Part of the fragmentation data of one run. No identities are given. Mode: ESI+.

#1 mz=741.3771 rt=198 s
strong (>30%): 302.1355 325.1866 396.2197 440.2488 512.2796 626.3121 741.3745
medium (5-30%): 106.0723 115.0932 149.0323 169.1031 171.0811 183.1532 203.1030 213.0894 230.1185 231.0966 243.1362 249.3125 252.1422 297.1882 320.2140 326.1877 327.1911 385.1650 397.2236 423.2178 441.2480 442.2543 509.3693 511.2900 582.3016 609.2993 627.3267 723.6547 738.3125

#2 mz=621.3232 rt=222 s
strong (>30%): 86.1072 120.0871 201.1259 226.0816 232.1289 233.1656 243.1345 261.1582 343.1566 390.2036
medium (5-30%): 84.0877 87.0644 102.0650 143.1227 171.1170 185.1665 187.1100 209.0544 213.1271 213.1613 216.1056 217.1031 227.1096 229.1601 233.1130 244.0948 262.1628 280.1299 331.1877 343.1882 357.1710 414.2314 427.1804 475.2495 529.4015 604.2823

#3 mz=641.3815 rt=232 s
strong (>30%): 86.1027 302.1341 415.2180 416.2235
medium (5-30%): 120.0847 123.1248 129.1044 131.1246 132.0846 155.0878 163.0784 171.1144 171.1568 187.1114 187.1372 191.0679 211.1448 218.1443 228.1817 229.1578 243.1270 250.1201 273.1785 293.1176 297.2295 313.1825 318.1627 324.1379 339.2091 363.1433 368.1722 379.7076 415.2965 455.2702 474.2039 639.3063

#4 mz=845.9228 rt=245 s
strong (>30%): 244.1308
medium (5-30%): 129.0592 138.0745 205.0872 209.0631 232.0915 245.1379 302.1088 395.1778 425.3338 487.2418 568.2912 574.2444 595.2740 597.7355 605.3119 626.3256 667.8270 670.3035 680.3716 693.3438 716.3052 727.8163 748.8109 768.9019 772.1962 780.3821 794.8478 798.3488 805.8026 806.4009 809.3954 837.7354 841.5140 842.5203 843.4710

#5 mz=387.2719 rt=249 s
strong (>30%): 178.1245 205.1336
medium (5-30%): 84.0879 100.1207 104.0608 110.0781 117.0590 124.0530 137.0744 149.0311 158.9948 159.0950 161.9914 165.1105 166.0939 169.0001 171.0703 173.1364 178.1521 179.1165 184.1555 191.0736 204.1122 206.1352 206.1649 208.0930 213.0891 223.1551 232.1069 272.1317 273.1229 278.1656 282.0948 298.9732 311.1697 352.0958

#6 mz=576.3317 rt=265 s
strong (>30%): 126.0284 159.1208 337.2511 355.2641 462.2682 480.2772
medium (5-30%): 95.0911 119.0934 147.1177 149.0858 171.1228 173.1367 185.1357 199.1545 202.1966 208.0677 213.1236 213.1623 215.1847 217.1617 241.1991 243.1741 255.1741 298.2171 309.2593 319.2422 320.2442 338.2587 356.2662 463.2685 478.2662 481.2792 482.2974 483.2771 498.2819 558.2562

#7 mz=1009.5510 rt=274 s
strong (>30%): 496.2721 498.2823
medium (5-30%): 84.0897 121.1041 126.0276 189.1468 201.1609 204.0894 208.1360 263.1435 316.0769 349.3558 422.5143 440.2084 450.2734 455.2789 462.2591 463.2563 478.2609 479.2620 480.2781 481.2791 496.3745 496.5756 497.2755 499.2987 500.2837 508.1417 514.2740 515.2891 516.2756 547.2787 598.3583 884.5554 886.5567 994.5614

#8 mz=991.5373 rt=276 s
strong (>30%): 496.2721 497.2740
medium (5-30%): 126.0271 460.2492 478.2614 479.2622 480.2687 498.2858
weak (<5%): 135.1218 163.1570 175.0718 193.0375 284.1347 310.1323 314.8091 326.0135 332.1871 371.2549 372.2723 378.1133 388.1674 414.1467 437.2103 450.2719 464.2635 481.2777 482.2699 489.0952 497.3618 499.2846 784.3688 806.3387 822.0562 868.5505 869.5592 991.5259

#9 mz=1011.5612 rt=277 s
strong (>30%): 496.2711 497.2745 498.2879
medium (5-30%): 126.0265 159.0924 173.1283 201.0902 208.0661 229.1573 245.9189 250.1106 423.2210 423.3601 460.2646 463.3388 470.1801 478.2588 479.8022 480.2713 481.2740 496.2164 497.3285 498.1711 498.3726 499.2901 500.2818 501.8026 535.7141 536.2617 539.6782 544.2782 673.2712 884.5461 886.5349 960.8763 995.5550

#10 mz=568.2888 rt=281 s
strong (>30%): 178.0164 395.2551 413.2644 532.2715 533.2681 550.2784 551.2865 568.2894
medium (5-30%): 121.0887 129.1061 133.1214 133.9368 158.0936 178.0458 194.1909 232.1248 259.1568 337.2465 342.1259 359.2294 385.1810 397.3041 411.3113 413.3196 415.2154 416.1313 442.2249 493.2906 494.2783 500.2788 506.7800 514.2598 515.2500 530.2270 534.2659 552.2802

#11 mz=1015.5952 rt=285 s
strong (>30%): 462.2667 463.2692 480.2751 498.2859 499.2888 516.2969
medium (5-30%): 337.2507 464.2688 465.2692 480.3642 481.2797 482.2820 483.2761 500.2872 517.2985
weak (<5%): 126.0263 152.0049 208.0782 228.1530 332.3098 338.2543 396.1104 402.2304 423.4944 450.0884 466.2764 480.2045 481.3326 497.2657 515.7822 516.3605 516.4189 546.2966 644.1655 750.8401 1001.6133

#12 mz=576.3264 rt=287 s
strong (>30%): 337.2515 462.2642 463.2646
medium (5-30%): 95.0937 107.0892 125.1020 126.0281 135.1193 142.0640 159.1192 160.1243 181.1035 185.1896 200.1439 203.1510 208.0668 209.1423 213.1650 213.2076 216.1930 225.1642 227.1785 229.1599 243.1769 319.2457 320.2535 326.6522 338.2552 343.2919 354.1704 355.1734 357.9265 464.2602 465.2589 480.2808 537.3018

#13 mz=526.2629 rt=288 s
strong (>30%): 337.2498 462.2639 463.2693 480.2771 502.2593 520.2685
medium (5-30%): 84.0129 107.0933 141.0943 148.0066 165.0973 201.1632 211.1460 213.1640 227.1425 230.7546 318.9949 319.2415 338.2593 352.1583 363.3927 395.2565 413.2650 414.2651 414.7936 419.1897 472.5791 474.2443 474.7447 481.2686 484.2429 485.2533 498.2890 503.2534 504.2535 520.3656

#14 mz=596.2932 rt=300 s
strong (>30%): 594.2770 596.2920
medium (5-30%): 86.1064 120.0802 158.8667 159.1098 173.1204 183.1181 185.1302 219.1111 245.0934 292.1346 298.1552 326.6956 345.1546 351.2266 353.2314 356.2534 383.7036 400.8725 417.3200 467.2841 468.2551 469.2967 480.2998 481.2835 494.2917 527.3362 535.1572 537.3207 541.1844 542.2661 559.9012 560.2660 575.9363 594.4204

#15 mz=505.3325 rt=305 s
strong (>30%): 505.3367
medium (5-30%): 98.0689 99.0892 110.0781 111.0374 116.0783 120.1044 130.0571 141.0262 151.0950 170.1261 172.1283 184.0773 188.1095 200.1501 207.0993 208.1074 226.0897 245.0441 254.1954 259.0323 265.1660 295.7204 310.1572 311.1908 319.1343 321.2436 341.2224 349.1442 363.1172 385.0294 387.7959 400.2089 416.2130 426.3353 427.1895

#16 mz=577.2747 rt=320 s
strong (>30%): 504.3022 522.3155 577.2753
medium (5-30%): 86.1026 122.0331 130.0908 132.1050 142.9467 147.1118 179.0922 205.1411 215.1335 219.1699 221.1317 229.1000 242.0408 260.2008 290.1098 293.1479 304.1540 317.9274 323.7274 344.1382 415.2312 439.1948 476.3247 480.2762 493.0152 498.4048 498.4414 523.3221 526.2949 550.2534 562.3062 573.2393 575.2399

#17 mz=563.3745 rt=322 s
strong (>30%): 563.3720
medium (5-30%): 86.1046 99.9933 129.1089 132.9815 136.1264 137.0650 159.1225 171.1151 173.1231 179.1456 191.0376 217.1354 235.0901 243.1060 245.1340 246.0842 248.1841 290.3301 301.1319 315.1373 315.1620 324.8875 340.9943 352.1626 381.8215 382.3189 395.9250 399.2092 408.7195 414.3369 429.3280 460.3058 467.0045 487.3383 561.2636

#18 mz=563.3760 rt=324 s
strong (>30%): 563.3773
medium (5-30%): 110.0782 113.0678 136.9395 137.0629 157.1106 162.1357 178.0567 184.0342 186.0974 187.1483 193.1372 198.0549 207.0879 215.9394 229.1185 233.1867 242.1898 245.1313 250.1802 267.1050 280.9976 294.9996 334.7104 335.1906 354.1766 361.1124 388.1562 403.0773 404.3074 405.2993 411.8688 413.2699 469.3407 471.1426 510.2592

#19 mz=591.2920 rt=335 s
strong (>30%): 591.2905
medium (5-30%): 86.1082 116.0630 126.0554 127.8763 129.1178 140.0740 142.9429 156.0556 184.1605 197.1379 217.1821 233.1645 238.1046 253.2101 329.0567 335.0369 347.2072 355.1640 377.3171 383.1740 387.1533 402.1708 409.8169 412.3117 417.6650 418.2055 426.0840 432.2982 439.7281 491.3217 514.7942 528.2265 535.2581 555.2727 588.2791

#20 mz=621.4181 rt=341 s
strong (>30%): 621.4147
medium (5-30%): 85.0364 107.0936 110.0793 125.1046 147.1145 149.0787 153.1298 163.1471 165.9237 207.1021 209.1007 228.9139 234.1799 253.1095 255.2550 281.0208 296.1409 315.1729 327.2174 353.0327 355.2547 375.2241 378.2375 411.7477 416.2047 424.3592 458.8106 461.0402 464.7139 470.7020 518.2288 532.2650 541.1530 564.4127 619.3264

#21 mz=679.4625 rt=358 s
strong (>30%): 679.4608
medium (5-30%): 97.0382 100.0650 101.0816 110.0807 111.8768 117.0956 123.1249 140.0859 142.9494 159.0600 159.8657 164.9369 217.0391 229.1486 247.0646 257.1195 258.9331 266.9558 275.0217 313.2491 317.1417 334.1360 355.1499 413.2011 427.2018 438.1965 452.0866 460.3107 465.8932 506.2929 540.9727 569.9327 586.2543 592.2958 672.2563

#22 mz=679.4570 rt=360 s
strong (>30%): 679.4587
medium (5-30%): 56.9877 118.1039 121.0906 133.0959 143.0844 157.1499 182.1830 201.1180 203.1329 213.1639 227.1182 230.1268 234.1822 246.1460 288.1962 318.1786 349.1170 349.2136 358.8745 367.2032 367.3441 368.3468 370.9112 375.2036 404.8937 527.3263 539.6401 544.9730 563.3251 582.7680 583.3488 588.8109 600.7659 659.2928 659.6552

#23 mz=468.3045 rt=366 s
strong (>30%): 184.0774
medium (5-30%): 85.0363 104.1174 125.0031 131.1085 136.0660 145.1056 149.0687 154.0730 170.9953 177.1344 189.1710 197.0347 208.2216 217.1967 225.1068 230.0486 231.1021 233.9604 244.9657 249.1525 263.0269 270.9682 271.1482 276.0076 285.1339 304.8928 319.0980 323.2447 349.1731 355.1528 357.0659 371.1490 389.2133 421.8885 439.8448

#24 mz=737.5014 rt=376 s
strong (>30%): 737.4979
medium (5-30%): 48.0106 67.8856 86.1062 104.1127 117.0502 120.0715 129.1088 146.9865 184.0728 187.1453 251.1301 258.1369 321.1647 351.2528 359.0070 390.4735 400.1963 432.2283 437.1931 445.2396 455.2063 456.8704 460.2459 495.1674 505.2387 526.9576 535.1343 540.3016 579.3478 584.2817 605.0134 638.9802 641.2792 647.0453 679.4281

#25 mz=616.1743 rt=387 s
strong (>30%): 557.1618 616.1769
medium (5-30%): 81.0787 88.0669 165.1333 184.0771 187.1562 195.0200 199.1864 235.1084 257.2690 258.1881 265.0006 269.7037 283.0188 286.1252 287.0136 293.2469 327.0301 337.2832 355.1420 379.1113 383.3380 443.3447 457.2275 458.2374 460.8007 471.2585 494.1816 498.1646 500.9614 548.4415 558.1685 580.0468 613.1378 614.1803

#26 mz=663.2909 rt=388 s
strong (>30%): 337.2749
medium (5-30%): 81.0788 95.0921 98.9928 135.1220 155.0175 173.0248 211.0416 229.0517 234.9815 247.0598 291.0007 305.9218 309.0158 337.1020 338.2774 401.0583 520.7617 570.2461 598.0378
weak (<5%): 105.0710 123.0896 163.1573 192.1908 192.9825 211.0686 235.0295 259.7879 259.9097 286.9938 317.9246 323.8533 339.2780 349.2037 454.1855 505.2469

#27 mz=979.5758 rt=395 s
strong (>30%): 478.2896 500.2726 502.2915 503.2958
medium (5-30%): 104.1171 216.0659 246.2301 287.2426 287.2822 291.8928 306.2752 317.1545 337.2671 338.2857 361.2744 362.2768 373.2038 439.2314 457.2546 459.2572 460.2834 478.3452 479.2932 484.3749 485.2797 496.7686 500.2216 501.2820 502.9863 504.2935 520.3367 542.3197 543.3197 545.3580 558.7340 566.3141

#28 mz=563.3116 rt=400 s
strong (>30%): 104.1142 184.0750 507.2481 508.2541
medium (5-30%): 86.1024 105.1296 106.1224 110.0797 123.8289 146.9860 185.0865 217.1054 231.0834 240.1031 265.1680 280.1538 313.2793 321.1601 349.2726 351.1214 361.0200 361.2668 390.2838 425.2012 450.1551 473.1791 494.1490 497.2382 502.3221 503.2057 505.2543 505.8792 509.2589 542.3158 560.3184 561.3066

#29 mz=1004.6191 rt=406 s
strong (>30%): 184.0766 496.3395 497.3397
medium (5-30%): 313.2762 337.2707 473.2714 476.2711 478.3319 480.2726 498.2775 498.3415 546.3519 553.2501
weak (<5%): 86.1027 117.9638 185.0853 291.9344 388.0773 393.2399 393.3109 394.1826 454.2865 459.2379 459.2637 495.2397 496.9163 505.9077 547.3682 554.2511 555.2524 568.3502 570.3565 585.2018 621.4547 845.4398 909.4952

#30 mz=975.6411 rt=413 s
strong (>30%): 496.3377
medium (5-30%): 104.1149 184.0775 497.3472 498.3422 499.3492 518.3210 522.3525
weak (<5%): 163.0656 185.0789 186.0999 234.1249 254.9531 317.1483 350.1621 352.7260 365.0359 365.3055 376.8966 434.2309 436.2796 459.2509 478.3213 496.1588 497.1069 497.4013 498.4158 510.3661 520.2983 520.3339 528.3503 542.3737 543.2861 631.9248 819.0893 882.5644

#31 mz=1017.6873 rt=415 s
strong (>30%): 184.0755 496.3391 522.3544 1017.6855
medium (5-30%): 68.9493 104.1150 300.1084 438.2836 445.7939 449.0609 459.1511 459.2509 475.2025 478.3276 480.3063 497.3409 502.2827 518.3252 519.3182 520.3293 523.3646 524.3630 532.3381 536.3818 540.3576 544.2739 544.3407 544.3492 544.4131 625.4475 626.4637 632.3251 679.3925 680.3981 1013.6559 1014.7017

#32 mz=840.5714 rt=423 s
strong (>30%): 104.1150 313.2766 485.2650 544.3355 545.3394
medium (5-30%): 86.1046 99.9973 105.1177 169.0258 173.0238 175.0824 299.9500 314.2805 323.2166 369.1799 376.2604 432.2948 459.2489 460.2463 486.2619 486.3147 502.3017 506.1270 509.4239 515.4086 518.3210 518.4186 522.3546 537.3802 539.4199 547.3093 554.9363 565.3194 593.2827 645.2621 712.7720

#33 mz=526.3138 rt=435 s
strong (>30%): 97.1087 184.0777 341.3057
medium (5-30%): 85.1097 86.1028 98.9902 101.0995 104.1182 106.0552 109.1084 143.0111 153.1518 155.0161 169.1138 185.0765 197.8842 200.0600 224.1539 225.1013 237.1071 242.2886 259.1217 285.2788 299.1140 308.2923 333.1591 337.2790 339.2858 342.3080 343.3095 355.3017 371.1611 384.9433 385.2749 418.9872 523.3708

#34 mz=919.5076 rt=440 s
strong (>30%): 471.2465 472.2473
medium (5-30%): 338.2797 471.9175 472.3325 473.2586 646.2820
weak (<5%): 120.0889 256.8068 319.1551 335.0591 341.3056 355.0744 373.7380 377.2556 388.0185 400.4906 432.2621 453.2427 467.2407 468.1478 470.5077 479.2536 487.2303 509.1857 510.2134 527.2862 545.2942 605.3068 611.1064 640.2068 645.2869 659.9220 686.1860 773.2902 889.4636

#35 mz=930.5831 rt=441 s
strong (>30%): 341.3047 342.3084 482.3210
medium (5-30%): 88.0631 162.0087 168.9662 184.0715 216.0820 257.1030 283.0396 303.1944 315.0240 334.1061 339.2914 341.1408 342.9680 363.2565 370.2228 413.2729 421.2399 429.4965 464.3573 465.3216 471.2624 478.2485 483.3242 484.3365 487.2130 504.3212 505.1831 537.3871 546.3604 547.3428 558.3311 566.2405 571.3037

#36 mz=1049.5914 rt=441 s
strong (>30%): 341.3054 524.3711 537.3922
medium (5-30%): 88.0501 104.1210 106.0550 162.0239 184.0766 258.1143 317.0666 321.3640 338.4110 342.3069 465.2530 471.2751 508.2976 508.3424 513.3204 518.2458 524.4608 525.3728 526.3079 526.3816 527.3249 534.3112 538.3925 546.3548 546.4096 562.4344 583.3160 584.3122 602.3267 632.1941 777.3745 1013.0733 1046.7289

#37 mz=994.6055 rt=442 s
strong (>30%): 546.3497 548.2938 549.2910
medium (5-30%): 184.0810 237.7668 288.9929 303.7894 324.1346 382.4071 413.4459 421.2591 441.2208 461.2584 462.2665 471.2431 471.3217 478.2719 479.3568 479.9924 487.2778 488.2835 493.2261 508.3011 515.1992 526.3181 543.2290 547.3597 548.3500 548.3890 561.2506 564.2498 573.2761 639.2750 657.3387 910.5112 941.4395

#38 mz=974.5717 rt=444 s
strong (>30%): 341.3051 421.2688 508.3013 524.3688 525.3692 526.3122
medium (5-30%): 88.0477 104.1142 106.0559 106.0734 125.0530 141.1060 184.0770 261.0573 341.3659 342.3077 354.2911 411.2947 422.2769 439.2859 464.4468 493.5842 507.3877 509.3061 522.3549 526.3818 527.3099 546.3547 547.3533 548.2810 548.3169 564.2665 565.2612 935.9285 969.6818 970.6707

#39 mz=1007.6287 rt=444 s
strong (>30%): 341.3040 482.3241 483.3250 524.3697
medium (5-30%): 184.0765 421.2664 464.3108 465.3181 484.3252 508.3019 525.3699 526.3091 527.3181
weak (<5%): 104.1120 191.7935 192.1819 198.0934 310.3093 342.3145 343.3043 419.4093 480.3065 482.2654 482.4142 483.3760 483.4156 503.9323 504.3098 505.2988 509.3044 522.3487 522.4260 524.4811 528.2762 537.4028 546.3541

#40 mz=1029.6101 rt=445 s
strong (>30%): 504.3010 546.3516 548.2955
medium (5-30%): 138.0578 208.9995 341.3098 366.1031 378.2285 443.2486 461.2628 462.2757 464.3084 465.2439 482.3166 483.2472 483.3284 487.3241 496.3365 498.4540 505.3053 506.3128 520.7961 524.3663 525.3516 526.2878 526.3589 546.2776 546.4171 547.2271 547.3531 549.2975 549.3671 616.1771 636.3887 667.1663 1002.6215

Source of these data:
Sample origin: Mus musculus
Acquired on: maXis
Method: C18 reverse phase, ESI positive, maXis impact HD
Extract: methanol-water (7:3)
Material: duodenum tissue
Genotype: germ free
Title: GF vs. SPF Mouse Duodenum
